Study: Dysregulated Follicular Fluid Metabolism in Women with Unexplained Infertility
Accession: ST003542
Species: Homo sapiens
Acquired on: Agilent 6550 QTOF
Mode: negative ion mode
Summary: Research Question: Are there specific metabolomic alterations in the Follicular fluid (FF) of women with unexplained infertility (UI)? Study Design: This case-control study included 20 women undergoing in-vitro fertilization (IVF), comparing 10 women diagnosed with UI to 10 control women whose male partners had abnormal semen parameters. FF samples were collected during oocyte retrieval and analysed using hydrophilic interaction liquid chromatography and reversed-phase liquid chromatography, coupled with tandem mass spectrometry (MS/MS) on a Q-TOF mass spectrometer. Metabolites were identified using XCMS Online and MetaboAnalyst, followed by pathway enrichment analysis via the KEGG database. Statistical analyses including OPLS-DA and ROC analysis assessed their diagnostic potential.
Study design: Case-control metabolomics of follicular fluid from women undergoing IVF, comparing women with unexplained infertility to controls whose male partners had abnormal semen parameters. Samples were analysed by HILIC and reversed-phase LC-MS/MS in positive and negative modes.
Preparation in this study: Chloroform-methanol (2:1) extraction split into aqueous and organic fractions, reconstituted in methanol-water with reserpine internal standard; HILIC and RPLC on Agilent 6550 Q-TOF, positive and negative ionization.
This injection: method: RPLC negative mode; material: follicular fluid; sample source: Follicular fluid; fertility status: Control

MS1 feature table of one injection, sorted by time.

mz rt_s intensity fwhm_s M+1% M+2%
187.8664 1348 6.4e2 19 - -
143.8627 1348 5.6e2 10 - -
170.9818 1348 5.2e2 23 - -
130.9640 1348 3.4e2 12 - -
220.9787 1349 6.1e2 55 - -
254.9300 1349 5.5e2 7 - -
133.8829 1349 3.3e2 10 - -
214.9193 1350 8.3e2 20 - -
154.9875 1350 5.5e2 35 - -
260.9238 1350 4.3e2 13 - -
252.8968 1350 4.0e2 9 - -
312.9048 1351 4.8e2 13 - -
228.9846 1353 5.1e2 19 - -
162.9070 1353 3.9e2 11 - -
254.7634 1353 3.6e2 9 - -
162.9960 1354 6.0e2 46 - -
252.9362 1354 5.5e2 28 - -
218.9817 1354 5.2e2 9 - -
216.9845 1354 4.5e2 23 - -
310.9074 1354 4.2e2 28 - -
186.9953 1354 4.2e2 11 - -
152.9920 1354 3.6e2 12 - -
159.8400 1355 6.7e2 26 - -
212.8861 1355 4.7e2 22 - -
356.9113 1355 4.2e2 40 - -
222.9175 1356 3.8e2 13 - -
250.8969 1357 5.6e2 44 - -
266.7705 1357 4.8e2 9 - -
165.8344 1357 4.6e2 9 - -
170.9839 1357 4.4e2 10 - -
190.8854 1357 4.4e2 17 - -
137.0195 1357 4.2e2 12 - -
208.8389 1357 3.4e2 23 - -
250.9881 1357 2.8e2 11 - -
141.8650 1358 7.3e2 7 - -
253.8213 1358 5.1e2 18 - -
236.9841 1358 3.5e2 12 - -
134.8632 1361 1.6e3 14 - -
202.9564 1361 6.7e2 24 - -
120.9333 1361 5.2e2 11 - -
